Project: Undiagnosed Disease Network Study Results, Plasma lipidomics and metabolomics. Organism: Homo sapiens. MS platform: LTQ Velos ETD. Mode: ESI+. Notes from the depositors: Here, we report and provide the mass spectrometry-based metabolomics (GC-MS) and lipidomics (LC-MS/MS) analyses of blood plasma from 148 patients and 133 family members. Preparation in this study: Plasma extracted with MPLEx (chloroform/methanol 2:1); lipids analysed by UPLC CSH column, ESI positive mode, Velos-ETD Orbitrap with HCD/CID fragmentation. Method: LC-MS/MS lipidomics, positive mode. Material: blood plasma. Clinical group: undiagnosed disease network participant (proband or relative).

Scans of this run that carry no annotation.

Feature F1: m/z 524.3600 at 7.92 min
mass	Height
184.0371	20
185.0525	7
186.0483	6
469.0740	19
505.3735	23
506.3298	100

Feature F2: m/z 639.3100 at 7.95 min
mass	Height
393.0867	5
394.0902	9
395.0917	7
526.1848	13
527.1870	30
582.2465	22
583.2494	100
639.3127	16

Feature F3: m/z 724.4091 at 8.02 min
mass	Height
184.0831	16
185.1461	12
441.1633	15
453.8857	11
460.2974	11
482.1555	22
503.3485	11
546.8850	19
562.2695	11
580.2729	13
621.1534	17
634.4984	13
637.3017	100
638.4048	91
639.4146	27
660.2506	16
664.4066	25
665.4385	31
675.6189	14
705.5264	26
706.7200	78
707.4412	53

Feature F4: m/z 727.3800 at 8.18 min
mass	Height
369.1826	15
557.2042	5
613.2693	34
669.3318	100
670.3393	9
727.3870	26

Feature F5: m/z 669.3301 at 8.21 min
mass	Height
181.0267	20
245.0947	9
283.1102	13
313.1208	31
369.1835	100
370.1867	14
557.2084	51
558.2111	11
613.2705	90
614.2744	22
669.3333	43

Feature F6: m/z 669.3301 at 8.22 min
mass	Height
369.1877	14
557.2065	14
613.2530	100

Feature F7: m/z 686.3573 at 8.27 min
mass	Height
104.1073	26
119.0294	18
134.0791	15
165.0859	17
184.0734	70
245.0886	26
249.9684	18
354.9597	18
386.2098	100
401.2100	67
405.2476	20
448.0699	19
524.8525	20
528.9612	18
661.5732	17
670.0666	20

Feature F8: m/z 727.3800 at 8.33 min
mass	Height
94.9439	4
144.9290	4
229.8971	5
355.9943	6
361.4284	4
369.1815	6
419.3830	4
441.7849	4
546.5014	4
585.9770	5
613.2687	32
614.9025	4
669.3315	100
727.3848	42

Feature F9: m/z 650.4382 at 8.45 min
mass	Height
184.0057	100
466.2967	12
530.3340	32
632.3849	5
633.5605	7
650.4365	10

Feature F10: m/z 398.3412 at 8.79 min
mass	Height
132.0312	53
182.1383	8
193.2083	5
194.0752	6
199.0793	5
280.2418	5
282.2901	8
299.2925	15
300.8837	10
338.2412	66
339.1728	11
340.3575	13
341.3022	6
352.2854	34
353.3841	5
355.9996	21
357.2132	21
362.2766	9
380.2805	100
381.3236	34
390.2048	6
398.3397	70

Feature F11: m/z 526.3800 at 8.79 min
mass	Height
104.1070	4
184.0736	100
185.0772	40
186.0779	26

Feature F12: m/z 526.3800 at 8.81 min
mass	Height
183.9836	86
184.9825	39
185.9647	24
506.3174	5
507.3182	16
508.2763	100
509.2725	7

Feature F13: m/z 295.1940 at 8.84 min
mass	Height
165.1673	5
183.0872	4
199.2111	6
207.1552	4
235.1143	8
237.0580	5
245.2398	12
249.2658	8
253.1910	6
259.3187	12
263.2194	52
267.2936	7
276.3212	7
277.3367	100
278.3363	10

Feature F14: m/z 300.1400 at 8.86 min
mass	Height
106.1167	4
175.0943	6
249.2512	5
256.2608	13
283.2419	100

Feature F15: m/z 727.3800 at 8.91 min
mass	Height
181.1031	7
283.2675	8
309.0650	11
365.3430	8
372.2521	7
445.2060	9
471.5713	8
594.5660	9
595.7230	8
622.3716	8
624.5795	22
629.5546	28
642.2161	8
664.3873	14
665.1118	12
667.3458	48
668.5569	25
669.4001	100
670.4319	10
709.0566	17
709.7540	15
720.7934	18

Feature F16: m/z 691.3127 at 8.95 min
mass	Height
184.0736	15
185.0771	1
357.1471	1
691.3136	100

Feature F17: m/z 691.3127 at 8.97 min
mass	Height
183.9935	35
185.0682	3
301.2173	1
357.0657	3
413.2742	8
546.4353	2
570.9989	2
593.4293	2
606.1810	1
611.4028	2
633.2090	3
635.3533	2
636.2490	1
673.3310	9
674.3428	6
682.1311	1
691.3218	100

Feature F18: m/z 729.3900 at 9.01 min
mass	Height
239.1224	9
371.1541	10
402.0121	7
415.3469	9
417.2523	10
563.3758	10
593.2313	10
626.2664	10
631.3029	22
644.2401	100
645.2954	19
647.2634	9
648.3469	13
653.3954	7
669.3727	16
670.3386	29
671.3351	36
693.2675	9
698.3750	7
710.7643	8
711.4567	50
712.4532	11

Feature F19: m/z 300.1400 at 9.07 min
mass	Height
72.0347	6
100.0827	4
142.0859	5
155.9701	8
166.1646	4
168.0941	5
186.1937	7
240.1385	15
241.1208	6
258.0873	8
264.2464	5
270.2399	5
272.2461	5
282.1076	90
283.0884	100
284.0977	6

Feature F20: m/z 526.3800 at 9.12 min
mass	Height
104.1069	40
105.1102	13
184.0735	100
185.0771	37
186.0778	23
508.3666	11
526.3774	27

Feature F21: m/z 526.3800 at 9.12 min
mass	Height
184.0572	32
185.0563	12
186.0410	4
507.4097	100
508.3690	84

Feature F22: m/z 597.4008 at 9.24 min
mass	Height
219.1746	100

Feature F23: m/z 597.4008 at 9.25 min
mass	Height
219.1515	100
579.5063	11
580.3392	13

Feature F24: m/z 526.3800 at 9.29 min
mass	Height
104.1069	43
105.1103	15
184.0735	100
185.0772	38
186.0780	28
508.3670	12
526.3770	32

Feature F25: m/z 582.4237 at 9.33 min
mass	Height
167.1236	4
283.2174	20
300.7495	13
353.2863	6
354.1646	5
403.3576	7
441.7387	5
485.0288	5
497.3158	15
506.2650	6
519.2339	6
520.2838	6
522.2130	11
523.2618	9
524.2704	43
525.1497	12
526.1445	42
547.4197	6
564.4770	51
565.4059	100
570.7596	6
573.2546	12

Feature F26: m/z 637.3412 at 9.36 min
mass	Height
165.0314	13
241.0627	7
297.1252	10
353.1880	96
525.2214	24
581.2829	97
637.3430	100

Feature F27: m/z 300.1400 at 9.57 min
mass	Height
98.0112	7
126.1560	9
155.1780	14
158.2026	15
158.9036	7
168.0603	12
187.0161	26
199.0858	5
225.1996	11
226.2418	13
238.2955	7
240.1555	7
241.1868	6
253.1523	14
255.1454	6
257.1443	14
264.2756	12
265.1161	7
268.2169	6
272.1842	16
282.0879	86
283.1682	100

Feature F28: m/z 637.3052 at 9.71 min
mass	Height
337.0426	7
393.0782	26
469.1166	7
525.1628	11
581.2470	100

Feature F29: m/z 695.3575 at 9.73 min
mass	Height
184.0376	24
435.2946	16
505.3459	13
507.3982	14
520.3668	16
548.1775	16
565.2875	19
575.3599	33
597.3846	48
607.3771	18
609.5589	31
610.2779	42
611.2208	24
613.1328	15
621.7371	15
632.1717	30
635.1681	62
637.2910	68
676.5239	24
677.3574	100
678.4310	62
695.3580	99

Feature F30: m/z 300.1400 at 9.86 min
mass	Height
129.1143	5
137.1511	9
151.0601	4
205.2467	17
224.2613	6
240.2407	5
255.1937	7
264.2343	8
282.1589	100
283.2940	75

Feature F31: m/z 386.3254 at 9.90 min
mass	Height
135.1656	11
253.9624	14
286.2995	15
297.3422	24
299.3623	10
300.7817	22
311.2584	13
312.2327	28
323.0005	56
325.3696	100
326.2215	27
327.1466	14
328.3368	19
329.3243	58
330.3250	70
340.9568	24
351.4296	13
367.6848	17
368.3599	92
369.3390	64
377.7728	32
386.3227	64

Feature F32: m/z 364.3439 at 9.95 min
mass	Height
253.3120	6
254.2641	22
271.2902	27
272.2785	100
289.2419	5
290.2485	99
345.3285	19
346.2850	81
347.2316	4

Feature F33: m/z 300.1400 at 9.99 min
mass	Height
97.1183	12
125.0049	6
136.9068	8
161.1267	9
200.1358	12
215.0680	13
227.2328	7
237.0949	9
239.2147	7
242.0809	22
253.0751	5
254.0343	12
258.0787	8
259.0054	6
264.0119	9
282.3248	67
283.2574	100
284.0896	11

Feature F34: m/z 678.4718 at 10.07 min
mass	Height
183.9950	93
593.2009	11
618.4242	4
660.3345	11
661.3720	100

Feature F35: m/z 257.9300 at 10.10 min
mass	Height
76.0561	5
104.0948	7
117.9943	17
125.1261	8
147.1661	7
158.8082	9
172.0735	8
181.9455	11
195.0930	9
198.0647	32
203.8224	7
207.1018	13
209.2349	6
215.0410	19
216.1620	13
221.1222	11
222.1631	45
230.1810	6
232.8521	8
239.0165	31
240.1483	73
241.0563	100

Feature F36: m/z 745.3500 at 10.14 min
mass	Height
133.0862	30
134.0891	5
177.1115	6
184.0735	100
193.0128	4
219.8668	5
223.8736	4
501.4499	4
612.6935	5
631.2369	11
657.2136	4
685.2776	5
687.2931	21

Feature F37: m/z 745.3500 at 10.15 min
mass	Height
184.0246	13
660.0391	11
685.3445	13
686.7458	10
687.3626	47
701.0736	5
727.4331	100
728.4598	38

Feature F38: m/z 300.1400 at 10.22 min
mass	Height
98.9383	10
110.9831	11
114.1178	5
137.0816	10
147.0221	14
167.9824	24
212.2588	5
223.0167	4
240.1537	34
241.0701	11
254.2342	18
258.2279	5
258.9775	4
264.2315	14
267.8669	20
269.2648	23
272.2970	12
282.1717	54
283.1072	100

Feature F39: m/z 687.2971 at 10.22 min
mass	Height
184.0732	7
198.9924	20
259.0357	4
331.0860	21
387.1486	71
519.1105	14
575.1725	80
631.2346	100
668.4402	4
687.2950	29

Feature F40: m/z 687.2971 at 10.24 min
mass	Height
575.0584	8
631.1920	100
668.5477	5
669.4754	5
670.5099	5

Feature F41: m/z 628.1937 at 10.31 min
mass	Height
223.0458	31
326.2983	11
330.0199	9
355.2303	36
371.0128	47
415.3250	56
444.2973	10
445.2248	20
451.4351	11
467.4404	11
469.4727	9
502.7808	16
543.1722	38
568.0839	16
569.3544	16
571.3098	11
592.3582	18
593.2529	18
609.5125	34
610.4846	90
611.4878	100
619.7018	25

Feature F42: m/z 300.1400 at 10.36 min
mass	Height
111.1106	5
128.1128	13
135.0902	9
150.8611	10
168.0160	18
183.0661	9
194.2136	12
202.0933	8
212.2313	25
215.0559	17
219.1602	9
222.2080	9
226.0398	6
240.1297	21
243.1094	8
245.9853	14
258.2086	11
258.8705	20
264.3110	9
272.1826	25
282.2923	100
283.2773	51

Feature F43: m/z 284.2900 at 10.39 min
mass	Height
98.0599	12
100.0245	7
115.1087	6
123.1261	14
133.0934	23
135.9612	10
156.0969	8
169.1005	10
178.1370	9
190.0292	13
199.9987	50
208.1771	8
209.2004	7
223.0770	9
224.2296	35
239.2990	7
241.1885	8
242.3017	38
254.1985	7
256.0450	9
266.1500	100
267.1989	63

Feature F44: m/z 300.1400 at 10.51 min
mass	Height
96.0487	4
100.0817	8
164.1646	16
168.1302	7
187.9989	7
197.8022	7
200.1710	7
204.1238	4
210.2684	4
239.2888	6
248.7208	16
255.0406	26
257.2206	13
258.1666	4
269.1711	6
281.1730	9
282.2584	64
283.2906	100
291.7523	11

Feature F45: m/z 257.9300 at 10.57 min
mass	Height
104.1047	6
109.0501	8
130.9954	5
144.9514	10
151.1934	5
153.0161	9
156.0449	6
158.0999	11
160.0131	8
174.1779	6
181.0616	11
185.0492	28
187.2339	6
193.1487	8
199.0858	6
213.0715	12
215.1236	9
216.2145	11
221.2652	11
224.1706	7
239.1779	43
241.2022	100

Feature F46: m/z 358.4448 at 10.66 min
mass	Height
112.0674	15
121.1330	10
147.1649	7
149.1478	16
178.1747	7
187.1042	24
191.0927	5
192.1301	11
210.0789	6
211.0899	8
231.0242	6
266.2537	52
273.1974	6
277.2555	6
297.3130	9
298.3278	5
299.1486	30
326.3972	6
340.2748	100
341.3710	65
342.2845	16
353.4139	6

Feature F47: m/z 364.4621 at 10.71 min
mass	Height
129.1479	9
176.0106	5
185.0836	7
204.9211	12
210.2477	12
246.1920	6
248.2834	12
249.2767	6
272.9920	5
276.3418	5
280.2385	7
282.0943	7
301.2255	17
305.2558	22
306.1493	7
307.2332	8
320.2275	18
329.4010	22
336.3344	7
346.3252	82
347.2769	100
356.1786	12

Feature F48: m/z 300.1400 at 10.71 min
mass	Height
157.1579	16
160.0182	7
168.1635	9
172.0727	5
177.1827	11
188.0037	6
227.2545	6
228.1974	9
236.8051	10
240.0306	10
241.1986	6
256.1010	8
258.0003	18
258.9680	5
272.1274	11
282.1990	100
283.1365	94

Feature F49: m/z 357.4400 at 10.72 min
mass	Height
356.3504	1
356.4334	12
357.1473	17
357.3085	1
357.3490	1
357.3684	1
357.4395	100

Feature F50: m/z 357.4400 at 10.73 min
mass	Height
123.1471	6
136.9867	4
167.2033	5
189.1237	9
225.2551	5
226.0694	5
253.1971	5
265.2446	53
269.0844	14
283.3136	26
285.2552	10
296.2555	16
299.3165	5
301.1782	7
311.2858	14
312.3674	12
313.2061	6
321.2218	7
325.3297	5
339.3552	100
340.1540	12
340.7690	7

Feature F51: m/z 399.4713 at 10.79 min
mass	Height
199.0066	15
255.1874	14
299.1237	100
300.0458	5
301.0457	4
311.2534	5
353.2289	6
358.4235	21
381.2389	18

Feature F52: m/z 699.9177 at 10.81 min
mass	Height
253.1350	4
283.2367	6
311.2522	9
312.2334	8
313.2374	6
337.2194	4
358.2531	3
482.2343	6
580.5498	3
601.2875	7
614.2563	5
615.2289	13
639.2156	10
640.3303	12
641.2256	7
642.2471	5
663.5118	6
665.2924	7
681.3891	22
682.4501	56
683.5151	34
699.9137	100

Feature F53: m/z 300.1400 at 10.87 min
mass	Height
122.9712	11
141.0513	6
153.9292	4
183.0250	4
189.9718	6
200.1943	13
200.9992	10
206.1075	7
212.2155	6
240.0904	17
245.0798	4
254.1803	13
257.8552	15
265.0847	31
266.3051	11
272.2061	17
282.1872	73
283.1369	100
290.7142	21

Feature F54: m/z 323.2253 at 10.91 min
mass	Height
123.0332	11
137.0692	7
163.0720	4
165.1925	4
181.0998	5
197.1548	8
209.1081	7
221.1015	5
235.1177	7
251.2407	6
259.1803	4
262.2489	21
263.0891	13
265.1650	10
277.2031	18
279.1495	4
280.9942	15
282.9347	5
305.2501	100
306.3200	13

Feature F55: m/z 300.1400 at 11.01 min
mass	Height
121.8800	6
155.1015	5
168.2197	17
189.1651	5
195.0533	21
199.2493	14
200.1314	21
205.2014	19
228.0327	7
231.1731	12
237.1096	7
238.1727	25
241.2001	14
242.1205	7
245.2815	21
255.1692	25
258.3207	12
265.1129	7
271.2818	4
283.1934	100
292.0352	5

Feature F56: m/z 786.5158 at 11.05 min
mass	Height
184.0781	59
262.1160	22
311.3330	30
502.2693	18
524.3975	12
568.3966	18
688.3542	36
701.2461	100
702.2320	43
704.7035	16
705.3971	76
726.6920	14
727.5929	23
728.4987	28
729.4849	28
744.4408	14
745.4238	15
750.3527	12
751.0649	14
767.7568	20
768.5534	42
769.4946	38

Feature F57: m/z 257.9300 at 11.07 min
mass	Height
99.1297	7
102.8602	13
106.1135	9
111.0560	11
135.0140	7
158.0989	7
165.1426	8
180.1233	6
183.1508	13
187.2384	16
196.2000	6
197.1535	8
198.2177	12
199.0123	14
211.1799	13
212.1604	27
213.2246	23
215.1054	16
216.1857	9
228.7819	7
232.1961	13
241.2701	100

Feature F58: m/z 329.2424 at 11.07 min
mass	Height
98.9841	3
164.9215	3
215.0705	4
216.0741	6
226.8862	20
255.1205	3
268.2638	43
283.2631	10
284.2671	3
329.2428	100

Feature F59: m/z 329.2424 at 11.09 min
mass	Height
137.1391	5
185.1350	4
187.1447	7
197.1653	8
251.0354	7
253.0414	13
255.2692	11
268.2778	100
283.3328	11
284.2299	6
311.2079	20
312.3240	10

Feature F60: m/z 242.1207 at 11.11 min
mass	Height
80.9239	6
106.0484	13
110.0308	5
114.0036	16
116.0988	12
126.0182	6
128.0385	5
138.1289	21
154.0888	21
169.9042	25
182.1146	88
183.1284	38
184.9794	9
195.2388	22
196.0970	5
197.1592	22
199.9913	30
206.1208	81
207.0848	9
214.1665	10
224.0687	100
225.1465	36
